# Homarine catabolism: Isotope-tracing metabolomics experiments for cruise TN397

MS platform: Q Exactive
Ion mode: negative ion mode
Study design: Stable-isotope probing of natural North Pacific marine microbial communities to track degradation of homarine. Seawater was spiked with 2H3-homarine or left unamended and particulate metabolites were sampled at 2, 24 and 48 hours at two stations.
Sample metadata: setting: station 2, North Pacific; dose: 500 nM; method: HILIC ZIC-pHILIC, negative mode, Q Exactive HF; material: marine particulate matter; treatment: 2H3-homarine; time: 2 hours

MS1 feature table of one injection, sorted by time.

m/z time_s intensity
149.082 1213 4.7e4
211.073 1213 4.5e4
188.094 1213 4.3e4
94.040 1214 1.0e5
159.030 1214 8.0e4
164.065 1214 6.6e4
203.057 1214 6.4e4
102.019 1214 5.8e4
190.062 1214 5.1e4
230.105 1214 4.9e4
83.032 1214 4.8e4
219.088 1214 4.7e4
61.009 1215 8.3e4
164.057 1219 4.3e4
130.040 1220 5.4e5
146.046 1220 5.0e4
135.055 1221 1.7e5
112.003 1221 4.9e4
98.966 1222 4.9e5
157.011 1222 5.5e4
98.966 1226 4.9e5
115.006 1228 7.3e4
99.055 1229 5.6e4
156.942 1229 5.0e4
185.046 1230 5.2e4
88.039 1230 4.7e4
61.002 1230 2.6e5
167.057 1230 5.5e4
255.100 1230 5.1e4
192.077 1230 4.6e4
61.005 1232 1.2e5
182.056 1232 5.4e4
178.073 1232 5.4e4
163.051 1232 4.9e4
123.055 1233 5.8e5
124.051 1233 5.6e5
108.019 1233 5.4e5
98.024 1233 5.3e5
118.040 1233 5.1e5
99.019 1233 4.2e5
189.078 1233 3.0e5
117.020 1233 1.6e5
179.057 1233 1.3e5
228.089 1233 9.6e4
94.040 1233 9.2e4
92.013 1233 7.0e4
93.020 1233 7.0e4
132.039 1233 6.6e4
69.016 1233 6.5e4
227.068 1233 5.9e4
164.057 1233 5.6e4
100.998 1233 5.5e4
144.019 1233 5.4e4
215.093 1233 5.1e4
219.088 1233 4.7e4
243.100 1233 4.6e4
190.062 1234 5.0e4
172.070 1234 5.0e4
123.067 1235 4.4e4
256.947 1236 5.7e4
134.981 1238 1.6e5
214.081 1239 6.0e4
117.019 1240 9.8e4
103.029 1240 6.0e4
61.036 1242 9.5e4
61.018 1244 4.1e5
163.051 1244 4.8e4
135.982 1244 4.6e4
249.970 1245 4.3e4
208.950 1246 6.4e4
149.962 1246 4.7e4
117.020 1247 1.3e5
61.002 1250 1.9e5
61.998 1250 1.1e5
133.984 1251 1.9e5
132.039 1252 5.6e4
61.027 1253 9.0e4
61.037 1253 8.3e4
93.000 1253 5.0e4
98.966 1254 4.9e5
156.041 1254 7.3e4
188.094 1254 5.8e4
119.043 1254 5.4e4
119.048 1254 5.0e4
107.024 1255 5.5e5
107.037 1255 9.5e4
218.068 1255 5.4e4
217.073 1255 4.6e4
93.008 1255 5.1e5
111.019 1255 3.4e5
117.019 1255 1.4e5
185.046 1255 5.5e4
230.105 1255 5.4e4
83.032 1255 5.3e4
124.014 1255 5.1e4
61.002 1256 2.1e5
242.105 1256 4.8e4
98.966 1257 5.1e5
131.043 1258 6.2e4
61.016 1259 5.3e5
114.019 1259 2.2e5
117.020 1259 1.4e5
160.062 1259 1.2e5
168.077 1259 8.1e4
68.024 1259 6.2e4
205.159 1259 5.9e4
211.074 1259 5.1e4
126.019 1259 5.0e4
121.003 1259 4.6e4
120.019 1260 1.9e5
256.947 1260 5.2e4
170.047 1260 4.9e4
130.040 1261 5.0e5
196.062 1261 6.7e4
164.065 1261 5.1e4
137.071 1261 4.6e4
230.068 1261 4.6e4
61.017 1262 4.0e5
95.024 1263 5.8e5
218.068 1263 5.0e4
98.966 1264 5.6e5
76.990 1265 4.7e5
103.039 1265 5.3e4
172.070 1265 4.9e4
113.023 1265 4.6e4
192.077 1266 4.4e4
61.005 1267 9.6e4
61.027 1267 7.5e4
61.043 1268 5.7e4
136.014 1268 5.6e4
114.055 1268 4.7e4
121.051 1269 5.6e5
69.016 1269 7.1e4
227.068 1269 5.9e4
134.054 1269 4.7e4
134.981 1269 1.8e5
68.024 1271 6.8e4
181.073 1272 5.6e4
239.105 1272 4.5e4
178.073 1273 4.7e4
61.010 1274 7.2e4
124.039 1274 4.5e4
61.017 1275 5.1e5
102.019 1275 4.8e4
61.027 1276 1.0e5
94.963 1276 5.8e4
213.073 1276 5.3e4
240.089 1276 5.1e4
124.059 1276 5.1e4
61.009 1281 9.3e4
207.953 1281 5.0e4
61.036 1282 1.1e5
150.959 1282 6.0e4
214.080 1282 7.5e4
61.002 1285 2.3e5
141.001 1285 8.4e4
213.089 1285 5.0e4
182.047 1285 4.8e4
211.073 1285 4.6e4
149.962 1286 4.8e4
180.041 1286 4.3e4
61.005 1287 1.2e5
107.037 1287 8.6e4
237.089 1287 5.3e4
61.043 1287 4.6e4
136.014 1289 6.2e4
61.008 1290 9.8e4
88.039 1290 4.9e4
196.062 1292 7.5e4
61.002 1293 1.6e5
114.055 1293 5.7e4
164.065 1293 5.2e4
93.019 1294 7.2e4
249.970 1294 5.3e4
121.051 1294 5.5e5
98.024 1294 4.4e5
125.035 1294 4.2e5
218.068 1294 6.7e4
61.017 1297 4.4e5
152.034 1297 4.7e4
93.008 1298 5.6e5
130.040 1298 5.0e5
123.055 1298 4.9e5
117.020 1298 1.3e5
94.040 1298 1.2e5
174.078 1298 1.1e5
199.062 1298 7.7e4
165.041 1298 7.1e4
188.094 1298 6.2e4
229.084 1298 6.2e4
243.100 1298 6.0e4
61.005 1299 6.3e4
241.084 1299 4.4e4
213.089 1302 6.1e4
189.041 1302 5.4e4
139.014 1302 4.8e4
137.071 1302 4.6e4
164.057 1302 4.5e4
145.040 1302 4.5e4
126.030 1303 1.1e5
98.966 1304 4.7e5
80.024 1304 6.9e4
99.019 1305 4.6e5
123.019 1305 2.0e5
214.080 1305 5.1e4
100.998 1305 4.6e4
134.054 1306 4.6e4
69.016 1307 6.1e4
192.077 1308 4.9e4
134.981 1309 2.3e5
152.082 1309 6.2e4
220.084 1309 5.3e4
181.073 1309 4.7e4
97.040 1310 5.6e5
111.055 1310 5.1e5
158.046 1310 1.1e5
172.051 1310 8.5e4
171.138 1310 4.8e4
218.105 1310 4.5e4
98.966 1311 4.6e5
125.071 1311 6.9e4
164.065 1311 5.6e4
228.070 1311 5.3e4
119.048 1311 5.0e4
61.043 1312 5.5e4
283.265 1312 5.1e4
143.045 1313 4.9e4
93.000 1313 4.6e4
124.014 1313 4.5e4
190.062 1316 6.1e4
103.029 1316 5.4e4
213.089 1316 5.1e4
163.050 1316 4.4e4
91.012 1316 4.4e4
61.115 1317 2.4e5
182.056 1317 5.9e4
139.014 1318 4.6e4
108.019 1321 5.6e5
133.051 1321 5.2e5
121.040 1321 5.2e5
157.051 1321 4.8e5
125.035 1321 4.4e5
127.050 1321 1.8e5
178.062 1321 1.6e5
108.039 1321 1.4e5
135.067 1321 1.4e5
123.030 1321 1.0e5
191.093 1321 7.9e4
112.003 1321 6.4e4
139.062 1321 6.1e4
167.046 1321 5.6e4
246.100 1321 4.7e4
174.042 1321 4.7e4
110.043 1321 2.1e5
146.054 1321 1.1e5
200.057 1321 8.0e4
68.024 1321 7.6e4
61.037 1321 7.2e4
199.073 1321 6.0e4
126.019 1321 5.8e4
61.009 1322 1.4e5
255.100 1322 5.3e4
215.093 1322 5.1e4
126.066 1323 5.0e4
137.940 1324 1.4e5
117.020 1324 1.4e5
150.959 1324 5.8e4
230.068 1324 5.1e4
61.027 1326 9.1e4
84.044 1326 8.7e4
135.982 1327 5.7e4
103.039 1327 5.5e4
171.138 1327 5.5e4
214.080 1328 6.8e4
227.068 1328 5.3e4
83.032 1329 5.5e4
240.089 1329 5.0e4
227.058 1329 4.3e4
115.075 1330 2.8e5
92.032 1330 1.4e5
61.036 1330 1.3e5
141.066 1331 8.2e4
226.073 1331 6.5e4
213.073 1331 5.9e4
178.073 1331 5.1e4
108.032 1331 5.0e4
119.043 1331 4.5e4
133.040 1332 2.6e5
184.062 1332 1.3e5
142.040 1332 1.1e5
108.044 1332 7.6e4
93.020 1332 6.6e4
109.941 1332 6.2e4
189.041 1332 5.0e4
99.019 1333 4.5e5
180.077 1333 7.5e4
135.038 1333 6.5e4
218.068 1333 6.1e4
164.065 1333 5.9e4
164.057 1333 5.2e4
174.041 1333 4.4e4
67.029 1334 3.0e5
61.009 1334 1.6e5
130.040 1334 4.8e5
143.035 1334 1.0e5
210.078 1334 8.9e4
80.024 1334 7.1e4
220.084 1334 4.6e4
132.039 1335 5.7e4
158.055 1335 4.7e4
219.088 1336 5.4e4
149.054 1337 1.0e5
122.024 1337 7.5e4
146.046 1337 7.0e4
170.047 1337 5.2e4
188.094 1337 4.6e4
117.020 1338 1.7e5
79.029 1338 1.3e5
117.045 1338 1.0e5
119.035 1338 8.4e4
96.032 1338 5.1e4
61.017 1340 4.8e5
143.107 1340 1.6e5
188.057 1340 1.2e5
137.071 1340 4.5e4
88.039 1341 5.1e4
117.020 1342 1.3e5
205.073 1342 1.2e5
119.060 1342 1.1e5
147.056 1342 6.9e4
249.970 1342 5.6e4
243.100 1342 5.2e4
123.055 1343 5.4e5
99.019 1343 4.4e5
138.066 1343 3.1e5
174.067 1343 1.7e5
169.051 1343 8.8e4
141.020 1343 6.4e4
207.088 1343 5.6e4
172.070 1343 4.8e4
143.046 1343 4.6e4
283.265 1343 4.6e4
76.003 1344 3.0e5
114.055 1344 5.6e4
135.055 1345 2.0e5
100.039 1345 1.8e5
112.039 1345 1.4e5
118.004 1345 8.3e4
162.030 1345 7.5e4
185.046 1345 6.2e4
109.003 1345 6.1e4
230.105 1345 6.1e4
229.084 1345 5.3e4
211.073 1345 5.1e4
151.070 1345 5.0e4
194.057 1345 4.7e4
186.067 1345 4.5e4
215.057 1345 4.3e4
146.035 1346 2.5e5
93.000 1346 4.8e4
227.068 1348 4.7e4
132.019 1350 1.1e5
152.082 1350 4.9e4
100.998 1351 5.8e4
192.077 1351 5.5e4
96.027 1351 4.8e4
213.073 1354 5.8e4
61.009 1355 1.5e5
103.039 1355 5.3e4
139.014 1356 5.4e4
208.950 1356 4.6e4
98.966 1357 4.7e5
61.003 1357 1.2e5
211.074 1357 5.3e4
226.073 1357 4.8e4
112.003 1358 6.1e4
189.041 1358 4.9e4
118.040 1359 5.2e5
215.094 1359 4.7e4
206.068 1360 5.3e4
255.100 1360 5.2e4
149.082 1360 5.1e4
228.070 1360 5.1e4
107.037 1361 9.0e4
163.051 1361 4.9e4
194.057 1361 4.4e4
132.039 1361 4.4e4
180.041 1362 4.7e4
61.009 1363 1.2e5
66.017 1363 8.5e4
61.027 1363 7.4e4
124.059 1363 5.5e4
96.044 1364 7.0e4
96.959 1365 4.0e5
119.024 1366 4.0e5
166.062 1366 2.4e5
179.057 1366 1.6e5
137.046 1366 1.6e5
61.005 1366 1.1e5
162.030 1366 8.5e4
